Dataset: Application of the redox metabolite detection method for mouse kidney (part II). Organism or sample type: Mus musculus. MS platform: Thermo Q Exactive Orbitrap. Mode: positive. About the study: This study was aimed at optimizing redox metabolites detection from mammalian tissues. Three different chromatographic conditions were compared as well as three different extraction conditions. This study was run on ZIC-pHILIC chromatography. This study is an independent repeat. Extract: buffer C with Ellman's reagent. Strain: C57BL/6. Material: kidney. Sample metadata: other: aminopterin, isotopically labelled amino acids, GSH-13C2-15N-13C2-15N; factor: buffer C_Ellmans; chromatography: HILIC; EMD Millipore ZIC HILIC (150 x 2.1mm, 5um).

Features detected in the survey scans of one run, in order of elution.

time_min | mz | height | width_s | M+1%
2.27 | 732.608 | 3.7e5 | 37 | -
2.27 | 238.133 | 3.3e5 | 10 | -
2.30 | 165.046 | 6.8e5 | 7 | -
2.30 | 113.107 | 3.0e5 | 28 | -
2.30 | 742.573 | 2.9e5 | 28 | -
2.32 | 189.046 | 5.8e5 | 16 | -
2.32 | 227.078 | 4.7e5 | 6 | -
2.32 | 298.274 | 4.6e5 | 13 | -
2.32 | 689.559 | 3.9e5 | 18 | -
2.32 | 74.098 | 3.8e5 | 7 | -
2.32 | 776.558 | 3.7e5 | 21 | -
2.32 | 447.160 | 3.5e5 | 7 | -
2.32 | 81.730 | 3.5e5 | 25 | -
2.32 | 775.547 | 3.4e5 | 26 | -
2.32 | 267.116 | 3.1e5 | 10 | -
2.32 | 89.842 | 2.2e5 | 12 | -
2.32 | 87.511 | 1.9e5 | 7 | -
2.34 | 388.254 | 4.6e5 | 9 | -
2.34 | 402.113 | 4.1e5 | 9 | -
2.34 | 158.096 | 3.5e5 | 18 | -
2.34 | 245.185 | 2.8e5 | 12 | -
2.34 | 746.570 | 2.3e5 | 40 | -
2.34 | 87.175 | 2.1e5 | 19 | -
2.37 | 89.060 | 4.3e5 | 6 | -
2.37 | 194.085 | 2.7e5 | 15 | -
2.37 | 256.101 | 2.4e5 | 12 | -
2.37 | 386.290 | 2.4e5 | 9 | -
2.39 | 270.089 | 3.4e5 | 13 | -
2.39 | 186.112 | 2.8e5 | 9 | -
2.39 | 211.169 | 2.6e5 | 10 | -
2.39 | 236.222 | 2.2e5 | 72 | -
2.39 | 171.138 | 2.1e5 | 26 | -
2.39 | 395.399 | 2.0e5 | 19 | -
2.42 | 333.020 | 6.7e5 | 10 | -
2.42 | 300.201 | 6.1e5 | 7 | -
2.42 | 188.128 | 5.4e5 | 4 | -
2.42 | 223.169 | 5.3e5 | 10 | -
2.42 | 219.174 | 2.8e5 | 23 | -
2.42 | 617.169 | 2.6e5 | 16 | -
2.42 | 184.060 | 2.2e5 | 6 | -
2.42 | 531.408 | 2.1e5 | 28 | -
2.42 | 143.107 | 2.1e5 | 10 | -
2.42 | 722.595 | 1.9e5 | 13 | -
2.42 | 242.084 | 1.9e5 | 15 | -
2.42 | 442.037 | 1.8e5 | 12 | -
2.42 | 90.066 | 1.8e5 | 32 | -
2.44 | 314.232 | 6.7e5 | 10 | -
2.44 | 299.033 | 6.4e5 | 7 | -
2.44 | 131.049 | 5.9e5 | 6 | -
2.44 | 786.656 | 5.7e5 | 18 | -
2.44 | 535.022 | 5.3e5 | 7 | -
2.44 | 221.153 | 4.9e5 | 7 | -
2.44 | 279.089 | 4.9e5 | 6 | -
2.44 | 225.049 | 4.2e5 | 12 | -
2.44 | 461.132 | 4.0e5 | 7 | -
2.44 | 208.097 | 3.8e5 | 4 | -
2.44 | 829.554 | 3.2e5 | 49 | -
2.44 | 384.274 | 3.1e5 | 13 | -
2.44 | 236.149 | 3.0e5 | 22 | -
2.44 | 172.133 | 2.7e5 | 81 | -
2.44 | 274.201 | 2.3e5 | 28 | -
2.44 | 476.116 | 2.1e5 | 7 | -
2.44 | 123.055 | 1.8e5 | 10 | -
2.47 | 206.081 | 6.7e5 | 6 | -
2.47 | 432.107 | 6.5e5 | 6 | -
2.47 | 235.099 | 5.1e5 | 10 | -
2.47 | 790.622 | 3.6e5 | 21 | -
2.47 | 240.114 | 2.5e5 | 22 | -
2.47 | 707.541 | 2.4e5 | 23 | -
2.47 | 327.064 | 2.3e5 | 7 | -
2.47 | 627.535 | 2.2e5 | 41 | -
2.47 | 748.583 | 2.1e5 | 26 | -
2.49 | 181.079 | 5.8e5 | 10 | -
2.49 | 404.076 | 5.6e5 | 6 | -
2.49 | 265.110 | 4.4e5 | 7 | -
2.49 | 720.554 | 2.8e5 | 22 | -
2.52 | 205.041 | 4.7e5 | 18 | -
2.52 | 228.096 | 2.4e5 | 15 | -
2.52 | 718.538 | 1.5e5 | 29 | -
2.54 | 254.058 | 5.9e5 | 28 | -
2.54 | 774.600 | 3.0e5 | 19 | -
2.54 | 211.070 | 2.5e5 | 9 | -
2.54 | 219.095 | 2.3e5 | 16 | -
2.54 | 246.097 | 1.9e5 | 12 | -
2.54 | 137.071 | 1.9e5 | 9 | -
2.54 | 372.066 | 1.6e5 | 29 | -
2.54 | 207.038 | 1.6e5 | 13 | -
2.54 | 636.166 | 1.6e5 | 21 | -
2.54 | 273.253 | 1.5e5 | 53 | -
2.54 | 87.175 | 1.5e5 | 24 | -
2.54 | 222.086 | 1.3e5 | 13 | -
2.56 | 128.107 | 4.3e5 | 16 | -
2.56 | 197.054 | 3.4e5 | 19 | -
2.56 | 297.117 | 2.8e5 | 15 | -
2.56 | 816.701 | 2.4e5 | 18 | -
2.56 | 304.175 | 1.6e5 | 29 | -
2.56 | 103.131 | 1.5e5 | 12 | -
2.59 | 209.073 | 6.0e5 | 16 | -
2.59 | 221.093 | 4.8e5 | 18 | -
2.59 | 88.076 | 4.1e5 | 44 | -
2.59 | 815.576 | 3.8e5 | 46 | -
2.59 | 256.055 | 2.2e5 | 21 | -
2.59 | 241.075 | 2.2e5 | 15 | -
2.59 | 159.149 | 1.8e5 | 78 | -
2.59 | 332.243 | 1.8e5 | 29 | -
2.59 | 132.102 | 1.3e5 | 9 | -
2.59 | 136.062 | 1.0e5 | 12 | -
2.61 | 177.046 | 3.8e5 | 15 | -
2.61 | 176.038 | 1.9e5 | 21 | -
2.61 | 139.123 | 1.6e5 | 70 | -
2.61 | 254.104 | 1.5e5 | 18 | -
2.64 | 759.635 | 5.1e5 | 40 | -
2.64 | 163.086 | 3.8e5 | 15 | -
2.64 | 820.738 | 2.2e5 | 40 | -
2.64 | 224.103 | 1.6e5 | 7 | -
2.64 | 77.038 | 1.5e5 | 6 | -
2.64 | 751.546 | 1.3e5 | 13 | -
2.64 | 236.122 | 1.2e5 | 22 | -
2.66 | 854.569 | 1.9e5 | 19 | -
2.66 | 97.991 | 1.4e5 | 9 | -
2.66 | 198.052 | 1.3e5 | 6 | -
2.66 | 754.537 | 1.2e5 | 13 | -
2.66 | 157.133 | 1.2e5 | 46 | -
2.66 | 71.990 | 1.1e5 | 12 | -
2.66 | 800.672 | 1.1e5 | 21 | -
2.69 | 221.196 | 4.1e5 | 15 | -
2.69 | 221.021 | 3.4e5 | 18 | -
2.69 | 195.084 | 3.4e5 | 16 | -
2.69 | 181.026 | 3.1e5 | 9 | -
2.69 | 149.071 | 2.9e5 | 13 | -
2.69 | 211.180 | 2.5e5 | 44 | -
2.69 | 171.102 | 2.5e5 | 12 | -
2.69 | 227.111 | 1.4e5 | 10 | -
2.69 | 318.300 | 1.1e5 | 15 | -
2.71 | 272.104 | 3.1e5 | 9 | -
2.71 | 822.753 | 2.7e5 | 79 | -
2.71 | 214.091 | 1.1e5 | 28 | -
2.71 | 233.149 | 1.1e5 | 10 | -
2.71 | 249.115 | 9.7e4 | 7 | -
2.74 | 366.075 | 1.3e5 | 9 | -
2.74 | 844.525 | 1.2e5 | 25 | -
2.76 | 545.461 | 2.2e5 | 63 | -
2.76 | 361.366 | 1.4e5 | 21 | -
2.76 | 139.112 | 1.4e5 | 76 | -
2.79 | 725.557 | 4.6e5 | 38 | 47
2.79 | 339.264 | 3.5e5 | 51 | -
2.79 | 125.071 | 3.3e5 | 29 | -
2.79 | 193.042 | 2.0e5 | 22 | -
2.79 | 172.152 | 1.5e5 | 67 | -
2.79 | 855.572 | 1.2e5 | 13 | -
2.79 | 141.091 | 1.0e5 | 19 | -
2.81 | 221.036 | 2.1e5 | 13 | -
2.81 | 241.063 | 1.4e5 | 22 | -
2.81 | 717.526 | 1.1e5 | 9 | -
2.83 | 269.095 | 6.4e5 | 21 | -
2.83 | 295.168 | 4.7e5 | 22 | -
2.83 | 448.363 | 2.0e5 | 62 | -
2.83 | 257.077 | 1.6e5 | 22 | -
2.83 | 340.394 | 1.5e5 | 99 | -
2.83 | 297.058 | 1.3e5 | 47 | -
2.83 | 896.769 | 1.1e5 | 13 | -
2.83 | 116.053 | 8.5e4 | 34 | -
2.86 | 89.060 | 5.8e5 | 13 | -
2.86 | 402.131 | 4.6e5 | 19 | 27
2.86 | 116.016 | 2.0e5 | 13 | -
2.86 | 217.154 | 1.4e5 | 19 | -
2.86 | 212.212 | 1.3e5 | 22 | -
2.86 | 320.243 | 1.1e5 | 19 | -
2.88 | 900.801 | 4.3e5 | 73 | -
2.88 | 160.097 | 3.6e5 | 19 | -
2.88 | 133.086 | 2.6e5 | 13 | -
2.88 | 250.111 | 2.5e5 | 22 | -
2.88 | 110.024 | 2.5e5 | 19 | -
2.88 | 248.168 | 2.0e5 | 18 | -
2.88 | 228.048 | 1.9e5 | 21 | -
2.88 | 164.038 | 1.9e5 | 21 | -
2.88 | 434.334 | 1.6e5 | 55 | -
2.88 | 380.241 | 1.3e5 | 13 | -
2.88 | 284.934 | 1.3e5 | 28 | -
2.88 | 226.180 | 1.1e5 | 76 | -
2.88 | 186.196 | 9.4e4 | 7 | -
2.91 | 256.073 | 6.5e5 | 27 | -
2.91 | 544.457 | 5.0e5 | 78 | -
2.91 | 846.754 | 3.3e5 | 78 | -
2.91 | 223.092 | 3.2e5 | 18 | -
2.91 | 412.321 | 3.0e5 | 40 | -
2.91 | 227.066 | 2.9e5 | 16 | -
2.91 | 258.070 | 2.0e5 | 35 | -
2.91 | 879.818 | 1.2e5 | 22 | -
2.91 | 442.037 | 1.1e5 | 16 | -
2.91 | 267.206 | 1.1e5 | 10 | -
2.91 | 120.056 | 1.0e5 | 34 | -
2.91 | 107.070 | 1.0e5 | 10 | -
2.93 | 74.098 | 1.5e5 | 12 | -
2.93 | 181.069 | 1.2e5 | 10 | -
2.93 | 448.291 | 1.1e5 | 32 | -
2.93 | 84.396 | 1.1e5 | 19 | -
2.96 | 298.096 | 2.0e5 | 16 | -
2.96 | 144.102 | 1.7e5 | 28 | -
2.96 | 330.227 | 1.7e5 | 38 | -
2.96 | 158.081 | 1.7e5 | 18 | -
2.96 | 374.063 | 1.6e5 | 53 | -
2.96 | 207.159 | 1.6e5 | 61 | -
2.96 | 178.131 | 1.1e5 | 22 | -
2.98 | 311.115 | 1.9e5 | 22 | -
2.98 | 743.541 | 8.6e4 | 12 | -
2.98 | 208.191 | 8.2e4 | 13 | -
3.01 | 124.087 | 4.2e5 | 25 | -
3.01 | 103.956 | 2.3e5 | 24 | -
3.01 | 100.076 | 1.5e5 | 60 | -
3.01 | 198.112 | 8.6e4 | 13 | -
3.03 | 898.785 | 2.4e5 | 66 | -
3.03 | 149.013 | 2.0e5 | 25 | -
3.03 | 204.069 | 2.0e5 | 19 | -
3.03 | 192.069 | 1.3e5 | 12 | -
3.03 | 116.071 | 1.2e5 | 13 | -
3.03 | 185.117 | 1.2e5 | 10 | -
3.03 | 166.097 | 1.0e5 | 21 | -
3.06 | 127.112 | 6.5e5 | 25 | -
3.06 | 432.123 | 4.2e5 | 38 | -
3.06 | 268.960 | 4.1e5 | 38 | -
3.06 | 417.021 | 3.5e5 | 22 | 19
3.06 | 233.915 | 3.1e5 | 16 | -
3.06 | 338.181 | 2.9e5 | 25 | -
3.06 | 235.913 | 2.4e5 | 26 | -
3.06 | 105.033 | 2.0e5 | 18 | -
3.06 | 137.071 | 1.6e5 | 22 | -
3.06 | 169.097 | 1.4e5 | 18 | -
3.06 | 169.122 | 1.3e5 | 57 | -
3.08 | 190.050 | 1.9e5 | 19 | -
3.08 | 121.966 | 1.8e5 | 13 | -
3.08 | 167.107 | 1.8e5 | 29 | -
3.08 | 275.105 | 1.8e5 | 21 | -
3.08 | 436.160 | 1.8e5 | 21 | -
3.08 | 455.179 | 1.3e5 | 23 | -
3.08 | 145.985 | 1.0e5 | 9 | -
3.08 | 193.143 | 9.8e4 | 28 | -
3.08 | 492.404 | 9.6e4 | 9 | -
3.08 | 322.295 | 8.4e4 | 13 | -
3.10 | 253.191 | 5.6e5 | 18 | -
3.10 | 304.212 | 1.9e5 | 21 | -
3.10 | 343.136 | 1.8e5 | 25 | -
3.10 | 775.546 | 9.8e4 | 9 | -
3.13 | 538.164 | 1.4e5 | 32 | -
3.13 | 415.043 | 1.2e5 | 19 | -
3.13 | 248.185 | 1.0e5 | 16 | -
3.13 | 801.683 | 9.6e4 | 19 | -
3.13 | 408.273 | 8.5e4 | 12 | -
3.15 | 219.195 | 2.5e5 | 70 | -
3.15 | 123.063 | 1.9e5 | 15 | -
3.15 | 118.086 | 1.5e5 | 18 | -
3.15 | 929.835 | 1.4e5 | 42 | -
3.15 | 260.149 | 1.4e5 | 34 | -
3.15 | 369.351 | 1.2e5 | 44 | -
3.15 | 245.149 | 8.3e4 | 7 | -
3.18 | 877.804 | 3.4e5 | 66 | -
3.18 | 904.830 | 3.0e5 | 54 | -
3.18 | 238.020 | 2.2e5 | 16 | -
3.18 | 123.048 | 2.0e5 | 15 | -
3.18 | 307.222 | 1.9e5 | 18 | -
3.18 | 464.374 | 1.9e5 | 54 | -
3.18 | 235.119 | 1.3e5 | 13 | -
3.18 | 160.097 | 1.1e5 | 23 | -
3.18 | 105.954 | 1.1e5 | 15 | -
3.18 | 304.175 | 1.1e5 | 41 | -
3.18 | 361.366 | 1.0e5 | 12 | -
3.18 | 84.396 | 7.6e4 | 16 | -
3.20 | 302.196 | 3.4e5 | 19 | -
3.20 | 127.050 | 3.1e5 | 15 | -
3.20 | 205.064 | 2.7e5 | 18 | -
3.20 | 79.042 | 2.4e5 | 15 | -
3.20 | 482.906 | 2.1e5 | 26 | -
3.20 | 200.055 | 2.0e5 | 15 | -
3.20 | 186.149 | 1.9e5 | 38 | -
3.20 | 80.049 | 1.8e5 | 12 | -
3.20 | 83.060 | 1.6e5 | 12 | -
3.20 | 498.880 | 1.3e5 | 20 | -
3.20 | 392.288 | 1.3e5 | 95 | -
3.20 | 97.991 | 1.1e5 | 15 | -
3.20 | 573.491 | 9.9e4 | 19 | -
3.20 | 109.101 | 8.6e4 | 25 | -
3.20 | 117.102 | 8.3e4 | 12 | -
3.20 | 84.620 | 7.7e4 | 20 | -
3.23 | 262.164 | 4.5e5 | 18 | -
3.23 | 244.154 | 4.2e5 | 20 | -
3.23 | 203.139 | 2.9e5 | 29 | -
3.23 | 124.097 | 2.5e5 | 12 | -
3.23 | 926.816 | 1.5e5 | 45 | 69
3.23 | 209.154 | 1.4e5 | 54 | -
3.23 | 774.600 | 9.7e4 | 28 | -
3.23 | 199.108 | 8.0e4 | 7 | -
3.25 | 505.982 | 5.4e5 | 19 | 24
3.25 | 154.050 | 4.2e5 | 13 | -
3.25 | 170.092 | 3.2e5 | 15 | -
3.25 | 150.058 | 2.1e5 | 15 | -
3.25 | 178.053 | 1.8e5 | 19 | -
3.25 | 128.070 | 1.3e5 | 16 | -
3.25 | 823.757 | 1.2e5 | 60 | -
3.25 | 282.221 | 9.9e4 | 48 | -
3.25 | 214.107 | 8.4e4 | 9 | -
3.28 | 902.816 | 6.0e5 | 63 | 59
3.28 | 472.916 | 4.1e5 | 16 | -
3.28 | 136.039 | 3.9e5 | 13 | -
3.28 | 901.804 | 3.2e5 | 70 | -
3.28 | 436.342 | 2.7e5 | 60 | -
3.28 | 551.000 | 2.6e5 | 10 | -
3.28 | 407.269 | 2.4e5 | 66 | -
3.28 | 928.832 | 2.3e5 | 29 | -
3.28 | 123.093 | 2.3e5 | 9 | -
3.28 | 930.846 | 2.2e5 | 44 | -
3.28 | 878.813 | 2.2e5 | 56 | -
3.28 | 120.066 | 1.8e5 | 15 | -
3.28 | 572.489 | 1.7e5 | 54 | -
3.28 | 107.070 | 1.6e5 | 15 | -
3.28 | 416.373 | 1.4e5 | 38 | -
3.28 | 212.212 | 1.2e5 | 35 | -
3.28 | 102.091 | 8.4e4 | 12 | -
3.28 | 162.099 | 7.0e4 | 7 | -
3.30 | 130.086 | 3.2e5 | 26 | -
3.30 | 178.123 | 2.5e5 | 67 | -
3.30 | 488.890 | 1.4e5 | 12 | -
3.30 | 130.050 | 1.3e5 | 22 | -
3.30 | 461.168 | 1.2e5 | 22 | -
3.30 | 204.123 | 1.0e5 | 26 | -
3.30 | 86.060 | 1.0e5 | 23 | -
3.30 | 350.326 | 9.4e4 | 9 | -
3.30 | 492.405 | 8.9e4 | 25 | -
3.32 | 294.227 | 8.5e4 | 49 | -
3.35 | 876.800 | 6.2e5 | 72 | -
3.35 | 146.081 | 5.0e5 | 16 | -
3.35 | 428.189 | 3.8e5 | 17 | -
3.35 | 850.784 | 3.1e5 | 69 | -
3.35 | 188.092 | 3.1e5 | 20 | -
3.35 | 161.092 | 2.6e5 | 16 | -
3.35 | 900.858 | 2.6e5 | 15 | -
3.35 | 905.834 | 1.7e5 | 48 | 54
3.35 | 899.788 | 1.7e5 | 67 | -
3.35 | 130.065 | 1.5e5 | 19 | -
3.35 | 131.016 | 1.2e5 | 13 | -
3.35 | 910.850 | 8.9e4 | 7 | -
3.37 | 874.785 | 6.8e5 | 77 | -
3.37 | 848.770 | 5.0e5 | 76 | -
3.37 | 220.137 | 2.0e5 | 17 | -
3.37 | 931.851 | 1.3e5 | 25 | -
3.37 | 916.832 | 1.2e5 | 9 | -
3.37 | 143.154 | 8.6e4 | 13 | -
3.37 | 206.066 | 8.3e4 | 9 | -
3.40 | 141.066 | 2.8e5 | 15 | -
3.40 | 251.090 | 1.9e5 | 15 | -
3.40 | 144.065 | 1.6e5 | 31 | -
3.40 | 438.093 | 1.4e5 | 28 | -
3.40 | 234.134 | 1.3e5 | 41 | -
3.40 | 314.196 | 1.3e5 | 22 | -
3.40 | 446.074 | 8.8e4 | 15 | -
3.40 | 491.948 | 7.7e4 | 7 | -
3.40 | 123.039 | 7.3e4 | 13 | -
3.42 | 894.851 | 3.7e5 | 12 | 36
3.42 | 136.062 | 2.6e5 | 19 | -
3.42 | 419.110 | 2.1e5 | 36 | -
3.42 | 263.102 | 1.8e5 | 20 | -
3.42 | 368.228 | 1.8e5 | 16 | -
3.42 | 184.073 | 1.0e5 | 52 | -
3.42 | 239.148 | 7.8e4 | 35 | -
3.45 | 233.149 | 2.7e5 | 28 | -
3.45 | 191.121 | 1.5e5 | 22 | -
3.45 | 445.919 | 1.0e5 | 7 | -
3.45 | 116.071 | 9.2e4 | 20 | -
3.45 | 523.359 | 7.9e4 | 12 | -
3.45 | 765.619 | 7.3e4 | 10 | -
3.47 | 532.015 | 6.3e5 | 15 | 19
3.47 | 449.970 | 6.3e5 | 20 | -
3.47 | 502.040 | 2.7e5 | 20 | -
3.47 | 382.207 | 1.8e5 | 29 | -
3.47 | 851.788 | 1.6e5 | 72 | -
3.47 | 225.072 | 1.5e5 | 17 | -
3.47 | 288.180 | 1.4e5 | 36 | -
3.47 | 821.741 | 1.2e5 | 29 | -
3.47 | 478.001 | 1.2e5 | 13 | -
3.47 | 195.076 | 1.1e5 | 17 | -
3.47 | 521.344 | 1.1e5 | 6 | -
3.47 | 544.340 | 1.0e5 | 16 | -
3.47 | 380.191 | 9.2e4 | 7 | -
3.47 | 824.767 | 9.2e4 | 12 | -
3.47 | 279.133 | 8.0e4 | 20 | -
3.47 | 252.159 | 7.8e4 | 10 | -
3.49 | 417.114 | 5.4e5 | 36 | -
3.49 | 872.770 | 3.7e5 | 82 | 59
3.49 | 849.773 | 3.4e5 | 63 | -
3.49 | 270.060 | 3.2e5 | 25 | -
3.49 | 194.085 | 2.2e5 | 51 | -
3.49 | 523.956 | 1.9e5 | 15 | -
3.49 | 111.493 | 1.8e5 | 23 | -
3.49 | 440.944 | 1.7e5 | 13 | -
3.49 | 836.914 | 1.6e5 | 12 | -
3.49 | 524.234 | 1.3e5 | 19 | -
3.49 | 120.044 | 1.3e5 | 12 | -
3.49 | 147.076 | 1.1e5 | 7 | -
3.49 | 178.131 | 1.0e5 | 42 | -
3.49 | 361.365 | 1.0e5 | 27 | -
3.49 | 304.212 | 9.4e4 | 22 | -
